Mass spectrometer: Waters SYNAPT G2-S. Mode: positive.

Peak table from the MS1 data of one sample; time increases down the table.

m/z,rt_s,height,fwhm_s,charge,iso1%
159.957,13,5.1e2,13,-,-
116.976,16,5.2e2,15,-,-
131.012,28,6.9e3,6,-,-
111.010,28,6.9e3,3,-,-
202.971,28,6.2e3,3,-,-
214.917,28,5.9e3,3,-,-
189.047,28,5.2e3,6,-,-
143.042,28,4.8e3,9,-,-
126.973,28,3.9e3,3,-,-
144.992,28,3.1e3,3,-,-
156.965,28,2.9e3,3,-,-
100.036,28,1.2e3,6,-,-
202.934,28,1.2e3,5,-,-
251.160,28,9.5e2,3,-,-
291.155,29,3.3e3,3,-,-
273.145,29,3.0e3,3,-,-
347.121,30,7.7e3,3,-,-
189.160,30,4.0e3,3,-,-
331.148,30,2.1e3,3,-,-
225.123,33,7.7e3,5,-,-
160.097,33,4.2e3,4,-,-
689.209,33,3.6e3,4,-,-
122.072,33,2.2e3,5,-,-
157.061,33,1.6e3,4,-,-
110.072,34,6.6e3,4,-,-
152.082,34,4.8e3,4,-,-
129.103,34,4.7e3,4,-,-
102.055,34,3.6e3,4,-,-
125.071,34,2.9e3,5,-,-
248.113,34,2.9e3,4,-,-
180.077,34,2.8e3,4,-,-
147.113,34,1.7e3,7,-,-
277.089,34,1.5e3,6,-,-
351.069,34,1.2e3,8,-,-
217.118,34,1.2e3,4,-,-
172.108,34,9.4e2,6,-,-
206.103,34,4.5e2,8,-,-
245.114,35,5.2e3,3,-,-
187.108,35,4.4e3,5,-,-
156.077,35,3.8e3,5,-,-
351.176,35,3.0e3,3,-,-
260.113,35,2.4e3,4,-,-
186.076,35,2.2e3,3,-,-
184.059,35,2.2e3,5,-,-
176.128,35,1.9e3,5,-,-
228.098,35,1.6e3,5,-,-
320.145,35,1.5e3,3,-,-
318.130,35,1.4e3,3,-,-
197.054,35,1.3e3,3,-,-
255.134,35,1.2e3,5,-,-
261.109,35,1.1e3,4,-,-
260.054,35,7.7e2,5,-,-
134.081,35,7.3e2,11,-,-
159.076,35,6.0e2,5,-,-
335.094,35,4.9e2,7,-,-
231.170,37,8.1e3,6,1,14
124.087,37,7.9e3,4,-,-
166.098,37,5.8e3,4,-,-
186.022,37,5.7e3,6,-,-
250.038,37,4.7e3,6,-,-
260.090,37,4.3e3,5,-,-
162.022,37,3.6e3,3,-,-
333.163,37,3.3e3,4,-,-
183.113,37,3.0e3,3,-,-
291.155,37,3.0e3,3,-,-
194.092,37,2.9e3,4,-,-
239.139,37,2.6e3,3,-,-
204.033,37,2.3e3,5,-,-
233.150,37,2.2e3,4,-,-
324.096,37,1.9e3,3,-,-
112.076,37,1.6e3,9,-,-
242.102,37,1.5e3,4,-,-
216.098,37,1.4e3,4,-,-
254.070,37,1.4e3,6,-,-
867.233,37,1.4e3,8,-,-
269.113,37,1.1e3,4,-,-
332.097,37,1.1e3,9,-,-
109.076,37,1.1e3,6,-,-
308.121,37,1.1e3,8,-,-
246.144,37,9.5e2,4,-,-
216.087,37,8.3e2,3,-,-
153.999,37,7.4e2,6,-,-
276.119,37,6.4e2,10,-,-
380.156,37,5.7e2,6,-,-
257.115,37,5.7e2,5,-,-
290.137,37,5.7e2,5,-,-
130.123,38,5.8e3,4,-,-
172.061,38,5.1e3,4,-,-
268.946,38,5.0e3,6,-,-
261.145,38,4.8e3,4,-,-
217.155,38,4.5e3,5,-,-
252.972,38,4.1e3,7,-,-
101.060,38,4.0e3,5,-,-
313.052,38,3.0e3,5,-,-
129.066,38,1.9e3,7,-,-
444.986,38,1.5e3,4,-,-
164.071,38,6.9e2,22,-,-
163.042,38,6.8e2,5,-,-
147.077,38,6.3e2,5,-,-
152.057,39,7.0e3,3,-,-
165.103,39,6.7e3,4,-,-
423.012,39,6.3e3,4,-,-
389.019,39,2.5e3,4,-,-
393.982,39,2.3e3,4,-,-
301.041,39,1.0e3,5,-,-
218.102,39,8.4e2,12,-,-
187.071,39,8.0e2,13,-,-
192.033,39,7.0e2,8,-,-
247.079,39,6.5e2,6,-,-
248.113,40,5.0e3,3,-,-
341.047,40,4.6e3,4,-,-
429.079,40,4.5e3,4,-,-
391.027,40,4.0e3,3,-,-
258.097,40,3.4e3,9,-,-
195.076,40,3.3e3,4,-,-
1029.290,40,2.7e3,7,-,-
214.071,40,2.6e3,6,-,-
127.087,40,2.3e3,10,-,-
256.093,40,2.3e3,4,-,-
276.108,40,2.0e3,7,-,-
273.155,40,1.6e3,4,-,-
160.061,40,1.5e3,6,-,-
126.022,40,8.2e2,5,-,-
146.027,40,7.9e2,7,-,-
244.094,40,6.5e2,18,-,-
261.094,40,5.3e2,7,-,-
199.070,40,5.1e2,6,-,-
298.114,41,4.4e3,3,-,-
409.075,41,2.7e3,4,-,-
314.085,41,2.0e3,3,-,-
253.080,41,2.0e3,5,-,-
136.087,41,2.0e3,4,-,-
513.122,41,1.7e3,4,-,-
413.106,41,1.5e3,6,-,-
275.073,41,1.4e3,7,-,-
241.081,41,1.3e3,5,-,-
262.103,41,1.0e3,6,-,-
379.121,41,8.7e2,12,-,-
304.103,41,7.4e2,6,-,-
306.120,41,5.9e2,7,-,-
134.045,41,5.7e2,4,-,-
337.090,42,8.0e3,4,-,-
321.116,42,7.8e3,4,-,-
155.045,42,7.6e3,4,-,-
128.082,42,6.0e3,4,-,-
157.098,42,5.9e3,4,-,-
104.071,42,5.8e3,3,-,-
283.035,42,5.5e3,3,-,-
245.077,42,4.4e3,4,-,-
189.123,42,3.7e3,4,-,-
175.119,42,2.8e3,6,-,-
156.077,42,2.6e3,4,-,-
111.056,42,2.4e3,3,-,-
151.050,42,1.8e3,5,-,-
241.032,42,1.7e3,4,-,-
190.107,42,1.3e3,7,-,-
178.087,42,1.0e3,6,-,-
289.139,42,6.3e2,9,-,-
155.082,43,7.6e3,6,-,-
121.040,43,5.8e3,6,-,-
331.161,43,5.6e3,4,-,-
137.046,43,5.5e3,3,-,-
351.158,43,5.5e3,4,-,-
260.129,43,5.4e3,4,-,-
172.097,43,5.3e3,4,-,-
112.051,43,5.3e3,4,-,-
302.087,43,4.8e3,7,-,-
168.066,43,4.7e3,3,-,-
223.108,43,4.5e3,4,-,-
124.040,43,4.3e3,3,-,-
332.134,43,4.1e3,5,-,-
203.139,43,4.1e3,6,-,-
145.050,43,3.6e3,5,-,-
196.110,43,3.4e3,4,-,-
154.086,43,3.3e3,4,-,-
154.050,43,3.2e3,5,-,-
156.102,43,2.7e3,4,-,-
219.134,43,2.5e3,5,-,-
152.071,43,2.5e3,4,-,-
242.113,43,2.4e3,4,-,-
185.092,43,2.1e3,8,-,-
137.060,43,2.0e3,5,-,-
154.061,43,1.9e3,4,-,-
106.029,43,1.7e3,6,-,-
307.079,43,1.4e3,5,-,-
288.107,43,1.2e3,8,-,-
141.103,43,1.1e3,6,-,-
302.135,43,1.1e3,12,-,-
240.087,43,1.0e3,6,-,-
185.128,43,9.6e2,4,-,-
108.045,43,9.1e2,9,-,-
268.129,43,9.1e2,5,-,-
202.107,43,9.1e2,9,-,-
287.137,43,8.4e2,8,-,-
153.065,43,7.9e2,13,-,-
224.138,43,7.4e2,6,-,-
303.166,43,6.7e2,6,-,-
515.144,43,5.3e2,8,-,-
207.113,44,8.1e3,3,-,-
138.055,44,5.8e3,4,-,-
